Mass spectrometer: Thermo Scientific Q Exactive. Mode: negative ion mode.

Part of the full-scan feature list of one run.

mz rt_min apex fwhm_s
78.937 9.98 1.4e5 11
148.906 9.98 7.7e4 5
294.993 9.98 3.6e4 24
217.016 9.99 4.6e4 28
96.960 10.00 3.6e5 2
140.963 10.00 1.9e5 6
156.999 10.00 6.1e4 11
434.864 10.00 5.9e4 25
78.936 10.01 1.3e5 5
336.887 10.01 9.0e4 49
136.892 10.01 3.6e4 22
96.961 10.07 3.4e5 5
194.906 10.07 6.7e4 41
140.964 10.08 2.0e5 5
156.998 10.10 7.2e4 6
442.017 10.10 5.0e4 15
226.801 10.10 3.0e4 59
141.070 10.11 2.0e5 10
96.940 10.12 1.8e5 3
475.989 10.12 4.3e4 20
115.004 10.13 7.4e4 10
259.022 10.17 4.0e4 9
399.994 10.18 4.0e4 28
362.039 10.18 3.8e4 27
97.000 10.19 3.7e5 2
378.013 10.19 9.6e4 19
402.995 10.19 9.3e4 13
244.084 10.19 4.8e4 25
242.200 10.19 3.7e4 11
482.961 10.22 2.9e5 13
122.985 10.22 1.1e5 27
156.999 10.22 7.2e4 38
240.977 10.22 4.3e4 11
497.971 10.23 3.4e4 21
96.939 10.24 3.4e5 4
99.009 10.24 4.6e4 244
97.000 10.25 3.3e5 5
115.004 10.26 6.3e4 5
140.964 10.27 2.1e5 4
132.086 10.27 6.1e4 28
324.083 10.27 4.9e4 27
97.000 10.29 2.8e5 4
78.981 10.30 8.4e4 4
105.955 10.30 6.6e4 19
242.201 10.30 3.5e4 7
141.071 10.31 2.0e5 10
123.027 10.34 6.0e4 105
96.939 10.35 2.8e5 6
140.963 10.35 2.1e5 7
83.001 10.35 4.5e4 18
241.960 10.35 3.3e4 24
118.994 10.35 3.2e4 40
173.104 10.36 7.7e4 31
97.000 10.37 2.9e5 7
141.070 10.37 1.9e5 5
78.981 10.37 7.3e4 15
96.960 10.39 2.2e5 2
148.906 10.40 8.9e4 13
105.955 10.41 6.5e4 4
96.960 10.42 2.1e5 3
140.964 10.42 1.8e5 4
83.049 10.42 3.9e4 11
96.939 10.44 2.4e5 9
97.000 10.45 2.5e5 5
155.874 10.45 6.3e4 178
115.004 10.47 6.5e4 20
652.171 10.47 4.5e4 8
132.868 10.51 3.0e5 53
134.866 10.51 1.2e5 47
134.865 10.52 1.9e5 50
105.955 10.52 1.0e5 9
136.863 10.52 9.0e4 36
180.924 10.52 6.9e4 171
123.946 10.53 3.4e4 29
334.026 10.54 1.7e5 10
633.127 10.54 4.5e4 10
709.122 10.54 3.0e4 10
671.056 10.55 3.1e4 10
742.068 10.58 3.2e5 10
96.939 10.58 2.0e5 7
123.858 10.58 3.3e4 26
148.906 10.59 9.4e4 8
123.947 10.60 3.2e4 9
97.000 10.61 1.8e5 6
79.957 10.62 4.5e4 26
105.955 10.63 8.4e4 3
78.937 10.64 4.8e4 13
140.963 10.65 2.0e5 14
141.070 10.66 1.8e5 3
217.108 10.67 3.0e4 79
141.071 10.68 2.1e5 7
481.977 10.69 4.8e4 16
140.964 10.74 1.9e5 9
96.939 10.74 1.5e5 6
105.955 10.74 6.9e4 6
140.963 10.77 1.7e5 3
96.939 10.77 1.3e5 28
96.960 10.79 1.9e5 14
423.030 10.79 6.0e4 22
141.071 10.80 2.1e5 4
97.000 10.80 1.6e5 6
105.017 10.81 1.7e5 172
298.932 10.84 7.1e4 236
105.955 10.84 6.4e4 7
96.939 10.85 1.4e5 2
97.000 10.85 1.4e5 6
83.001 10.86 4.5e4 21
78.936 10.86 3.8e4 18
140.964 10.87 2.1e5 7
156.999 10.87 6.7e4 12
122.033 10.88 1.7e5 4
105.955 10.91 5.8e4 15
140.964 10.94 2.1e5 8
521.983 10.99 3.6e4 25
141.070 11.00 2.0e5 16
122.033 11.01 1.7e5 8
78.982 11.01 3.4e4 12
96.960 11.02 1.8e5 16
535.084 11.07 1.3e5 11
122.033 11.08 1.7e5 5
148.906 11.08 7.1e4 10
83.049 11.08 4.3e4 16
122.033 11.12 1.6e5 9
105.955 11.13 5.3e4 8
156.999 11.19 6.5e4 15
148.906 11.19 6.1e4 8
141.070 11.21 1.9e5 4
115.004 11.22 6.0e4 25
97.000 11.26 9.6e4 4
105.955 11.26 6.2e4 3
83.050 11.27 3.4e4 4
140.964 11.28 1.9e5 8
96.960 11.29 1.7e5 12
140.963 11.30 1.6e5 2
97.000 11.30 9.2e4 3
96.939 11.30 7.9e4 6
273.134 11.32 3.1e4 224
104.021 11.33 8.2e4 171
227.101 11.34 8.0e4 38
115.004 11.35 5.1e4 55
105.955 11.37 6.2e4 6
156.998 11.38 6.9e4 29
140.964 11.39 2.0e5 4
122.033 11.43 1.6e5 6
265.057 11.43 5.0e4 31
97.000 11.46 9.2e4 13
140.963 11.48 1.9e5 4
96.939 11.49 8.7e4 9
148.906 11.52 6.8e4 17
122.033 11.54 1.6e5 9
98.974 11.55 5.3e4 9
140.962 11.57 4.2e4 5
83.001 11.59 4.5e4 24
140.963 11.62 1.9e5 13
98.974 11.68 5.6e4 7
141.071 11.70 1.9e5 19
105.955 11.72 5.8e4 20
122.033 11.73 1.7e5 11
148.906 11.75 7.1e4 24
140.964 11.76 1.9e5 6
123.989 11.77 4.6e4 130
122.033 11.80 1.6e5 8
181.947 11.80 4.6e4 196
140.963 11.83 1.8e5 5
105.955 11.87 5.9e4 9
83.049 11.87 4.5e4 4
98.974 11.87 4.2e4 24
141.071 11.88 1.9e5 5
140.963 11.95 1.9e5 12
118.993 11.95 5.9e4 3
144.067 11.95 5.5e4 3
92.034 11.95 5.0e4 3
119.076 11.95 4.9e4 23
158.082 11.95 4.5e4 3
83.001 11.95 4.5e4 64
271.228 11.95 4.3e4 3
121.039 11.95 3.7e4 12
141.071 12.00 1.9e5 4
156.999 12.00 7.4e4 41
165.038 12.03 4.4e4 167
140.964 12.06 1.7e5 4
96.939 12.06 5.9e4 7
105.955 12.06 5.7e4 8
141.070 12.08 1.9e5 4
97.000 12.08 6.6e4 13
140.964 12.16 1.5e5 4
105.955 12.16 5.8e4 8
146.966 12.19 3.7e5 121
98.974 12.20 3.7e4 5
105.955 12.23 5.4e4 4
140.963 12.30 2.0e5 5
148.906 12.32 6.7e4 15
141.071 12.34 2.0e5 11
115.004 12.35 4.9e4 11
140.964 12.37 2.2e5 6
83.001 12.37 4.8e4 28
105.955 12.38 6.2e4 7
233.103 12.38 4.4e4 187
141.071 12.41 2.2e5 10
83.049 12.41 4.9e4 19
161.082 12.42 3.1e4 203
148.906 12.47 6.9e4 9
201.077 12.47 5.1e4 343
141.070 12.49 1.3e5 4
203.093 12.50 3.8e4 187
96.939 12.51 6.8e4 14
97.000 12.51 5.7e4 8
231.087 12.51 4.7e4 212
277.129 12.51 4.6e4 170
83.000 12.51 4.3e4 13
148.906 12.53 6.8e4 4
118.993 12.54 3.0e4 21
203.023 12.55 4.5e4 117
260.892 12.55 4.0e4 181
119.077 12.56 3.1e4 27
97.000 12.57 7.5e4 25
201.025 12.59 3.4e5 195
156.999 12.59 6.8e4 12
140.963 12.60 2.2e5 5
260.976 12.60 1.1e5 294
177.077 12.61 4.0e4 175
83.049 12.63 3.5e4 4
148.906 12.64 7.2e4 7
204.971 12.64 6.2e4 59
299.006 12.64 3.7e4 34
141.070 12.65 2.2e5 4
143.991 12.65 6.3e4 93
140.963 12.66 2.2e5 4
223.020 12.68 1.7e5 139
215.092 12.68 7.2e4 248
200.955 12.70 4.0e4 252
218.006 12.71 9.2e4 93
162.960 12.71 4.0e4 59
140.963 12.74 2.3e5 8
246.981 12.75 5.4e4 79
236.971 12.75 4.6e4 82
96.939 12.76 7.0e4 12
141.071 12.77 2.1e5 9
105.955 12.78 7.0e4 7
83.049 12.79 4.0e4 7
161.046 12.83 1.1e5 52
173.045 12.83 8.5e4 220
205.072 12.84 5.0e4 49
99.926 12.85 1.8e5 66
143.916 12.85 1.5e5 63
132.982 12.87 4.6e4 45
115.004 12.88 1.0e5 30
177.040 12.88 5.9e4 17
203.056 12.88 3.9e4 19
103.004 12.89 3.6e5 17
191.056 12.89 6.9e4 22
179.056 12.89 3.7e4 19
98.972 12.90 4.4e4 10
96.939 12.92 8.3e4 10
118.993 12.92 2.9e4 10
156.999 12.94 6.6e4 9
189.040 12.94 3.8e4 15
175.025 12.94 3.5e4 10
97.000 12.95 9.3e4 4
171.911 12.95 3.1e4 11
159.939 12.96 5.1e4 14
134.895 12.97 1.5e5 16
136.892 12.98 5.2e4 14
98.956 12.98 3.1e4 10
158.939 13.00 2.5e5 14
194.906 13.00 1.9e5 14
117.929 13.00 1.0e5 13
83.001 13.00 3.8e4 4
160.935 13.01 1.2e5 14
122.033 13.02 1.6e5 11
115.004 13.02 5.5e4 98
105.955 13.02 5.2e4 14
114.934 13.02 4.2e4 13
115.921 13.02 3.4e4 14
141.071 13.03 1.6e5 7
97.000 13.03 1.2e5 9
196.895 13.03 4.9e4 12
83.049 13.04 3.8e4 6
184.986 13.04 3.3e4 12
111.009 13.06 1.1e5 22
314.906 13.06 6.5e4 28
96.939 13.09 1.2e5 10
176.936 13.09 1.0e5 27
156.999 13.09 8.7e4 12
140.964 13.10 1.7e5 11
83.001 13.10 4.2e4 28
119.077 13.10 3.3e4 6
141.071 13.12 1.1e5 6
98.974 13.12 7.2e4 36
174.947 13.13 1.6e5 44
96.939 13.13 1.2e5 7
194.946 13.14 2.5e5 27
159.965 13.14 6.8e4 24
78.936 13.14 3.4e4 12
154.940 13.14 3.1e4 28
122.033 13.16 1.8e5 13
140.963 13.16 1.6e5 12
118.994 13.16 7.7e4 2
130.051 13.16 5.2e4 6
119.076 13.16 5.1e4 14
121.039 13.16 4.8e4 2
141.070 13.27 1.6e5 3
83.001 13.27 3.5e4 9
96.960 13.30 1.7e5 7
105.955 13.34 4.8e4 11
140.963 13.37 1.7e5 14
156.999 13.39 8.8e4 21
140.964 13.42 1.0e5 4
105.955 13.42 4.5e4 3
141.070 13.43 1.6e5 9
105.955 13.52 4.9e4 6
141.071 13.55 1.7e5 6
140.964 13.58 1.6e5 3
105.955 13.58 4.4e4 4
83.001 13.58 3.9e4 6
96.940 13.59 6.7e4 9
141.070 13.64 1.6e5 13
105.955 13.64 4.8e4 11
141.070 13.80 1.6e5 5
105.955 13.85 3.6e4 5
140.963 13.86 1.6e5 4
141.070 13.94 1.6e5 7
105.955 13.95 4.1e4 6
140.963 13.98 1.4e5 4
96.939 14.02 5.6e4 8
141.071 14.06 1.7e5 9
140.964 14.11 1.6e5 8
83.001 14.11 3.8e4 10
154.940 14.11 3.0e4 15
98.974 14.12 3.4e4 5
140.963 14.14 1.5e5 4
140.964 14.18 1.6e5 7
96.939 14.18 5.5e4 6
105.955 14.22 4.2e4 6
83.049 14.23 3.9e4 25
98.974 14.23 3.5e4 5
141.071 14.24 1.7e5 8
98.974 14.30 3.4e4 9
105.955 14.33 4.2e4 5
141.071 14.35 1.6e5 4
155.063 14.35 3.2e4 35
136.863 14.41 3.1e4 80
141.071 14.43 1.6e5 6
154.940 14.46 3.2e4 33
140.963 14.47 1.7e5 18
96.939 14.47 5.1e4 16
148.907 14.47 5.1e4 58
83.001 14.47 3.9e4 16
105.955 14.53 4.3e4 9
98.974 14.54 3.3e4 9
98.974 14.59 3.1e4 9
141.071 14.60 1.7e5 16
158.082 14.60 5.5e4 3
144.067 14.60 5.1e4 3
172.098 14.60 4.1e4 4
140.963 14.68 1.6e5 11
246.981 14.68 4.8e4 119
156.998 14.69 1.1e5 111
83.001 14.71 3.7e4 18
98.974 14.77 3.0e4 3
140.964 14.78 1.5e5 4
181.009 14.78 9.2e4 138
143.991 14.79 5.8e4 121
162.960 14.81 5.0e4 101
198.954 14.81 4.2e4 135
118.994 14.83 3.8e4 16
158.082 14.86 8.0e4 3
172.098 14.86 5.9e4 3
144.067 14.86 5.2e4 4
271.228 14.86 4.5e4 3
140.964 14.87 1.6e5 4
141.070 14.97 1.3e5 10
140.963 14.99 1.6e5 4
141.071 15.01 1.6e5 33
140.964 15.07 1.6e5 7
96.939 15.08 3.4e4 13
204.971 15.14 6.8e4 113
83.001 15.21 3.7e4 7
97.001 15.25 3.5e4 4
140.963 15.33 1.8e5 7
141.071 15.35 1.8e5 4
105.955 15.36 5.4e4 63
173.082 15.37 6.3e4 31
136.863 15.37 3.4e4 5
141.071 15.40 1.9e5 5
205.072 15.40 5.0e4 29
224.803 15.40 4.9e4 17
83.049 15.41 4.2e4 35
140.963 15.42 1.8e5 13
159.066 15.42 1.2e5 22
116.035 15.42 9.5e4 14
175.061 15.42 7.4e4 21
118.993 15.42 7.1e4 6
130.051 15.42 6.6e4 13
119.076 15.42 5.5e4 6
219.087 15.42 4.5e4 25
189.077 15.44 3.1e4 26
136.863 15.44 3.0e4 6
184.098 15.45 1.7e5 12
147.020 15.45 3.0e4 9
